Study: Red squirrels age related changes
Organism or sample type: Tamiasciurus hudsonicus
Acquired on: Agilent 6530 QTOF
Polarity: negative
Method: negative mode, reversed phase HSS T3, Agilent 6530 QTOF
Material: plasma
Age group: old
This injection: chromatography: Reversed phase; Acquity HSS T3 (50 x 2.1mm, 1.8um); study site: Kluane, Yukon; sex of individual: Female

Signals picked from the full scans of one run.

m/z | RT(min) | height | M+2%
603.370 | 22.92 | 2.9e3 | 81
383.106 | 22.92 | 2.3e3 | -
395.133 | 22.93 | 3.5e3 | -
453.179 | 22.93 | 2.4e3 | -
478.202 | 22.93 | 1.7e3 | -
471.153 | 22.93 | 1.7e3 | -
163.898 | 22.93 | 1.6e3 | -
492.354 | 22.93 | 1.5e3 | -
858.529 | 22.93 | 1.4e3 | -
559.470 | 22.94 | 2.1e3 | -
620.413 | 22.94 | 2.1e3 | -
579.351 | 22.95 | 1.5e3 | -
721.461 | 22.96 | 6.7e3 | 21
926.703 | 22.96 | 6.4e3 | 32
468.182 | 22.96 | 4.9e3 | -
951.691 | 22.96 | 4.4e3 | 31
710.461 | 22.96 | 4.3e3 | -
305.179 | 22.96 | 3.6e3 | -
355.266 | 22.96 | 3.5e3 | -
715.443 | 22.96 | 3.4e3 | -
748.447 | 22.96 | 3.4e3 | 55
215.032 | 22.96 | 3.2e3 | -
843.637 | 22.96 | 3.2e3 | -
613.522 | 22.96 | 3.1e3 | 46
397.205 | 22.96 | 3.0e3 | -
128.950 | 22.96 | 3.0e3 | -
367.247 | 22.96 | 2.9e3 | -
407.123 | 22.96 | 2.7e3 | 109
446.173 | 22.96 | 2.6e3 | -
409.185 | 22.96 | 2.4e3 | -
460.154 | 22.96 | 2.2e3 | -
117.929 | 22.96 | 2.0e3 | -
727.599 | 22.96 | 1.6e3 | -
688.455 | 22.96 | 1.6e3 | -
342.213 | 22.96 | 1.5e3 | -
440.216 | 22.96 | 1.5e3 | -
551.372 | 22.96 | 1.3e3 | -
759.452 | 22.96 | 1.2e3 | -
810.427 | 22.96 | 1.2e3 | -
444.173 | 22.97 | 7.3e3 | -
134.894 | 22.97 | 7.0e3 | -
438.140 | 22.97 | 6.7e3 | 71
662.424 | 22.97 | 6.5e3 | -
957.710 | 22.97 | 6.2e3 | -
442.096 | 22.97 | 6.1e3 | -
444.089 | 22.97 | 5.9e3 | -
704.430 | 22.97 | 5.2e3 | -
883.707 | 22.97 | 5.2e3 | 23
426.173 | 22.97 | 4.9e3 | -
643.443 | 22.97 | 4.8e3 | -
458.154 | 22.97 | 4.5e3 | -
655.404 | 22.97 | 4.0e3 | 67
644.440 | 22.97 | 3.7e3 | -
398.161 | 22.97 | 3.6e3 | -
191.860 | 22.97 | 3.5e3 | -
485.211 | 22.97 | 3.4e3 | -
379.176 | 22.97 | 3.3e3 | -
193.857 | 22.97 | 3.2e3 | -
752.407 | 22.97 | 3.1e3 | -
667.430 | 22.97 | 3.0e3 | -
461.313 | 22.97 | 3.0e3 | -
645.442 | 22.97 | 2.8e3 | -
969.666 | 22.97 | 2.7e3 | 60
680.428 | 22.97 | 2.6e3 | 59
740.520 | 22.97 | 2.4e3 | -
153.869 | 22.97 | 2.4e3 | -
416.145 | 22.97 | 2.4e3 | -
179.056 | 22.97 | 2.4e3 | -
994.708 | 22.97 | 2.3e3 | -
605.375 | 22.97 | 2.3e3 | -
502.175 | 22.97 | 2.3e3 | 85
754.403 | 22.97 | 2.1e3 | -
481.334 | 22.97 | 1.9e3 | -
446.086 | 22.97 | 1.9e3 | -
758.467 | 22.97 | 1.9e3 | -
685.419 | 22.97 | 1.8e3 | -
714.435 | 22.97 | 1.7e3 | -
959.692 | 22.97 | 1.7e3 | -
694.432 | 22.97 | 1.6e3 | -
676.463 | 22.97 | 1.6e3 | -
686.418 | 22.97 | 1.5e3 | -
941.680 | 22.97 | 1.5e3 | -
899.677 | 22.97 | 1.5e3 | -
448.170 | 22.97 | 1.4e3 | -
380.174 | 22.97 | 1.3e3 | -
441.253 | 22.97 | 1.3e3 | -
789.448 | 22.97 | 1.3e3 | -
947.685 | 22.97 | 1.3e3 | -
804.609 | 22.97 | 1.2e3 | -
800.397 | 22.97 | 1.2e3 | 89
940.682 | 22.97 | 1.2e3 | -
665.430 | 22.98 | 6.6e3 | -
407.193 | 22.98 | 6.1e3 | -
711.451 | 22.98 | 3.9e3 | -
435.183 | 22.98 | 3.3e3 | -
475.184 | 22.98 | 2.2e3 | -
733.419 | 22.98 | 1.5e3 | -
677.465 | 22.98 | 1.2e3 | -
411.201 | 22.98 | 5.1e3 | -
832.643 | 22.98 | 2.9e3 | -
